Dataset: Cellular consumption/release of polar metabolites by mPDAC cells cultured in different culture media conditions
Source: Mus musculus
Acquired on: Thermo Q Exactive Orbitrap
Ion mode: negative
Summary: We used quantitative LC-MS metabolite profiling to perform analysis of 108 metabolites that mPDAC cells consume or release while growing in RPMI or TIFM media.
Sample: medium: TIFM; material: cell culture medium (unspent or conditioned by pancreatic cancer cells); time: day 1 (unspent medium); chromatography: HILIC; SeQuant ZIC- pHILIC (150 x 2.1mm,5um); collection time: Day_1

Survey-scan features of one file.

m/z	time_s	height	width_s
131.036	582	5.4e5	9
118.042	582	3.1e5	22
205.054	582	3.0e5	34
346.059	584	4.4e5	13
325.128	585	1.8e6	9
167.067	585	8.6e5	15
330.145	585	4.8e5	9
145.063	586	1.6e7	6
94.981	586	1.6e7	12
104.000	587	1.3e6	11
95.981	587	6.5e5	22
310.093	587	3.2e5	12
304.073	589	3.2e6	12
271.006	589	3.0e5	11
94.981	590	1.6e7	11
307.077	590	4.5e5	25
165.021	590	3.3e5	16
124.002	590	3.0e5	14
145.063	591	2.1e7	9
150.080	591	5.5e6	13
127.052	591	4.1e5	12
76.971	592	3.7e5	36
270.079	593	3.9e5	13
124.013	594	5.1e5	16
124.012	594	4.1e5	13
79.958	596	5.3e5	18
124.008	597	6.3e7	18
249.024	597	1.9e6	13
129.008	597	6.7e5	15
127.012	598	1.5e7	11
252.028	598	8.6e5	14
130.063	598	4.4e5	12
101.025	599	1.2e6	21
104.000	599	1.1e6	5
124.004	599	4.1e5	19
131.047	600	2.7e6	14
98.968	603	1.2e6	7
135.061	603	4.3e5	14
94.981	606	1.6e7	13
195.082	606	5.8e6	12
188.058	606	3.4e6	11
167.067	606	1.1e6	12
95.981	607	6.6e5	44
98.968	609	1.1e6	37
300.979	609	6.5e5	14
76.971	609	3.7e5	18
107.046	609	2.8e5	7
297.975	610	2.5e6	14
235.955	612	3.8e5	13
375.953	612	3.1e5	13
232.927	612	3.1e5	12
104.036	613	4.6e6	5
172.959	613	3.3e6	12
76.032	613	2.4e6	4
104.000	613	1.4e6	28
102.057	613	4.1e5	26
210.933	613	3.7e5	13
173.959	613	2.8e5	11
94.981	615	1.5e7	24
74.025	615	4.2e6	5
278.003	615	9.7e5	7
208.936	615	8.4e5	12
287.111	615	5.1e5	7
100.986	615	4.6e5	148
284.101	615	3.2e5	7
146.047	616	1.1e7	7
107.046	616	7.4e6	9
74.025	616	5.5e6	6
76.032	616	5.3e6	6
281.013	616	1.4e6	7
306.079	617	5.4e5	12
78.960	617	2.8e5	5
320.014	618	8.4e5	9
325.031	618	4.3e5	9
318.107	619	6.0e5	12
188.964	619	4.7e5	9
74.025	620	1.1e7	11
76.032	620	1.0e7	12
110.986	620	3.4e6	11
146.054	620	3.7e5	5
258.040	622	6.4e5	8
78.960	622	5.3e5	9
263.057	622	3.3e5	8
146.047	623	8.7e7	13
151.064	623	4.5e7	13
174.042	624	2.0e7	12
128.036	624	3.6e6	18
244.061	624	2.2e6	12
133.053	624	1.4e6	18
150.060	624	1.4e6	13
182.060	624	4.8e5	11
130.052	624	3.9e5	12
298.118	624	3.1e5	11
146.042	625	5.6e5	14
180.992	625	4.3e5	13
293.101	625	2.9e5	12
194.050	626	2.9e6	12
151.058	626	3.0e5	12
174.090	629	1.8e6	12
131.084	629	5.6e5	11
180.110	629	5.1e5	12
152.048	630	7.2e6	12
76.971	632	3.5e5	18
160.063	633	4.2e5	12
88.041	636	4.3e5	13
132.025	636	2.7e5	5
136.045	637	4.9e7	11
94.981	637	1.5e7	6
132.031	638	3.9e7	14
76.040	638	1.2e6	6
135.041	638	1.1e6	14
94.981	639	1.5e7	5
136.050	639	3.1e5	15
291.065	639	2.8e5	12
119.018	639	2.7e5	14
121.034	640	1.1e7	11
84.010	640	3.1e6	12
305.998	640	4.7e5	21
310.011	642	6.2e5	18
120.030	642	3.7e5	12
76.971	642	3.3e5	9
129.020	644	9.7e6	13
85.030	644	7.2e5	12
90.019	644	5.3e5	5
173.039	645	2.8e5	12
147.031	646	8.0e6	5
94.981	648	1.4e7	6
181.046	649	1.2e7	12
175.026	649	3.2e6	11
210.030	649	2.9e6	12
128.036	649	1.8e6	13
96.978	649	4.0e5	44
90.019	650	9.6e5	8
323.031	650	8.3e5	13
180.043	650	4.2e5	12
163.036	650	3.1e5	13
112.053	651	3.0e6	33
84.010	651	3.0e6	23
117.020	652	1.8e7	12
147.031	652	1.7e7	11
73.030	652	4.3e5	11
98.968	653	6.7e5	20
76.971	657	3.6e5	26
172.959	658	4.1e6	10
235.955	658	4.4e5	12
173.959	658	3.6e5	11
232.927	658	3.4e5	8
208.936	659	3.4e5	10
95.981	661	6.0e5	18
94.981	662	1.4e7	12
145.015	662	1.3e7	5
104.000	664	1.2e6	29
239.019	664	7.9e5	11
247.033	664	4.9e5	11
318.982	664	4.0e5	8
164.040	664	4.0e5	10
145.015	665	1.6e7	5
150.032	665	5.5e6	8
101.025	665	1.2e6	11
105.039	665	2.8e5	11
160.026	665	2.8e5	10
191.021	667	4.3e5	18
254.062	667	2.7e5	11
229.014	668	3.7e6	11
78.960	668	6.9e5	6
306.992	668	5.7e5	7
384.970	668	2.9e5	7
140.013	669	1.1e7	12
84.010	669	2.8e6	11
98.968	669	5.6e5	61
459.035	669	3.5e5	5
326.992	670	1.5e6	7
78.960	673	1.6e6	5
237.991	673	6.1e5	11
424.969	673	3.2e5	7
96.970	676	3.2e7	7
292.926	676	6.5e6	11
176.937	676	2.8e6	11
194.948	677	1.3e7	12
390.904	677	1.3e6	11
488.881	677	3.4e5	11
610.807	677	2.9e5	11
84.010	679	2.8e6	25
512.827	679	3.6e5	12
78.960	680	1.5e6	13
228.085	680	3.1e5	13
133.015	681	1.1e8	5
137.029	683	2.3e7	6
230.993	685	2.4e6	14
133.015	686	1.8e8	7
115.005	686	5.5e6	12
275.024	686	1.2e6	8
136.025	686	6.1e5	12
71.014	686	3.7e5	12
235.006	686	3.7e5	14
279.037	686	3.2e5	8
274.027	686	3.0e5	8
119.018	687	7.9e5	13
133.021	688	1.2e6	12
259.024	688	7.9e5	20
133.000	690	4.4e5	7
321.066	692	4.7e5	8
357.002	692	3.0e5	22
179.058	693	5.9e6	14
94.981	694	5.2e6	18
128.036	694	2.5e6	25
316.957	694	3.2e5	13
277.035	695	4.7e5	13
133.011	695	4.5e5	6
254.915	697	1.3e6	19
314.883	699	4.9e5	15
128.036	704	2.2e6	24
314.968	704	4.5e5	27
174.948	705	1.7e6	21
252.926	706	1.5e6	18
312.894	706	3.0e5	19
426.893	706	2.7e5	17
348.915	707	6.6e5	17
330.904	707	6.6e5	18
270.937	707	2.9e5	18
234.916	709	3.8e5	19
94.981	711	6.2e6	5
104.000	711	9.1e5	58
236.990	711	4.5e5	34
187.997	711	3.4e5	21
84.010	712	2.7e6	17
262.965	712	7.5e5	21
425.084	716	1.5e6	15
132.031	716	4.3e5	25
184.987	717	4.9e6	13
259.024	717	2.8e6	15
175.038	717	9.6e5	15
340.943	718	3.7e5	22
288.962	720	3.4e5	13
366.940	720	3.3e5	13
226.944	720	2.9e5	13
84.010	721	2.3e6	16
337.003	722	3.1e5	17
432.991	723	3.6e5	18
98.968	729	3.8e5	30
94.981	734	7.0e6	24
100.986	734	4.1e5	8
172.959	735	2.7e6	30
194.907	735	3.9e5	59
232.927	735	3.0e5	19
244.954	741	2.6e6	15
340.943	741	5.3e5	17
418.921	741	3.2e5	16
166.976	743	1.0e7	15
78.960	743	1.1e6	15
322.933	745	1.0e6	16
611.152	747	1.1e6	13
305.071	747	7.4e5	13
631.219	747	2.7e5	13
94.981	753	7.9e6	22
84.010	757	2.2e6	11
270.927	757	7.3e5	6
96.961	758	1.6e6	6
111.010	758	1.0e6	5
98.968	758	3.3e5	5
372.974	762	2.2e6	13
371.977	762	5.7e5	12
194.929	763	2.4e6	7
293.999	763	7.8e5	17
87.009	763	4.9e5	7
85.030	763	4.9e5	7
294.996	764	2.9e6	16
84.010	764	2.1e6	8
288.989	764	1.4e6	8
179.031	764	4.7e5	12
173.010	765	1.9e7	13
94.981	765	8.8e6	19
129.020	765	4.7e6	13
111.010	765	2.4e6	6
191.012	767	1.2e6	18
191.030	767	1.1e6	19
191.021	769	1.7e8	19
197.041	769	5.2e6	19
111.010	769	2.6e6	5
87.009	770	5.9e5	12
184.963	771	6.2e5	437
191.047	771	3.3e5	10
191.028	773	9.7e5	13
190.997	773	3.7e5	14
94.981	775	9.2e6	6
131.084	775	5.3e5	5
212.061	776	8.8e5	14
111.010	779	1.1e6	23
131.084	781	1.5e6	6
94.981	782	1.0e7	10
95.981	786	4.4e5	98
94.981	789	9.9e6	6
84.010	792	2.0e6	24
104.000	797	5.6e5	7
76.971	799	2.8e5	11
104.000	803	5.7e5	18
249.027	803	3.6e5	13
98.968	803	3.2e5	34
94.981	806	1.0e7	11
95.981	807	4.3e5	13
84.010	809	1.7e6	7
129.020	811	4.2e5	15
179.031	812	3.9e5	12
134.037	812	3.3e5	13
84.010	817	1.7e6	12
100.986	817	5.3e5	28
76.971	817	2.8e5	21
94.981	818	1.1e7	27
95.981	818	4.3e5	6
95.981	822	3.9e5	5
84.010	831	1.6e6	16
95.981	835	4.3e5	13
76.971	835	2.8e5	10
128.036	838	5.9e5	6
84.010	839	1.7e6	11
172.959	840	8.9e6	62
104.000	840	5.4e5	52
112.053	840	4.8e5	12
76.971	840	3.3e5	11
98.968	840	3.2e5	67
319.066	843	3.0e5	19
145.099	844	1.1e6	18
94.981	845	1.2e7	17
95.981	847	5.3e5	13
84.010	849	1.8e6	7
112.053	849	4.3e5	43
100.986	850	4.9e5	31
95.981	852	4.6e5	7
84.010	858	1.6e6	13
116.929	860	5.8e5	27
76.971	860	3.1e5	13
76.971	863	2.9e5	5
116.929	864	7.1e5	5
84.010	867	1.5e6	19
116.929	873	9.2e5	8
100.986	874	4.8e5	8
94.981	875	1.2e7	6
76.971	876	3.2e5	7
172.959	878	9.1e6	118
104.000	878	4.5e5	18
179.126	879	2.9e6	19
94.981	880	1.2e7	13
95.981	880	5.3e5	8
100.986	880	4.8e5	8
84.010	894	1.6e6	18
95.981	894	4.8e5	7
95.981	898	4.8e5	6
94.981	899	1.1e7	6
95.981	909	5.0e5	17
100.986	910	5.3e5	11
116.929	914	2.4e6	39
94.981	921	1.2e7	6
194.907	921	6.9e6	69
116.929	921	2.6e6	29
272.885	921	1.3e6	67
195.907	921	1.1e6	60
95.981	921	5.5e5	12
104.000	921	3.6e5	32
76.971	921	3.3e5	12
196.905	921	2.9e5	59
192.913	922	3.3e5	63
94.981	931	1.2e7	12
76.971	934	3.3e5	9
100.987	938	5.0e5	7
95.981	940	5.1e5	13
94.981	942	1.2e7	17
95.981	949	5.4e5	7
76.971	950	3.3e5	19
96.978	951	3.6e5	197
84.010	952	1.2e6	16
94.981	954	1.2e7	9
94.981	960	1.2e7	16
100.987	960	4.1e5	6
94.981	961	1.2e7	4
95.981	961	5.0e5	13
100.986	963	5.3e5	6
76.971	968	3.0e5	19
94.981	976	1.3e7	17
95.981	976	5.4e5	12
116.929	977	8.2e5	12
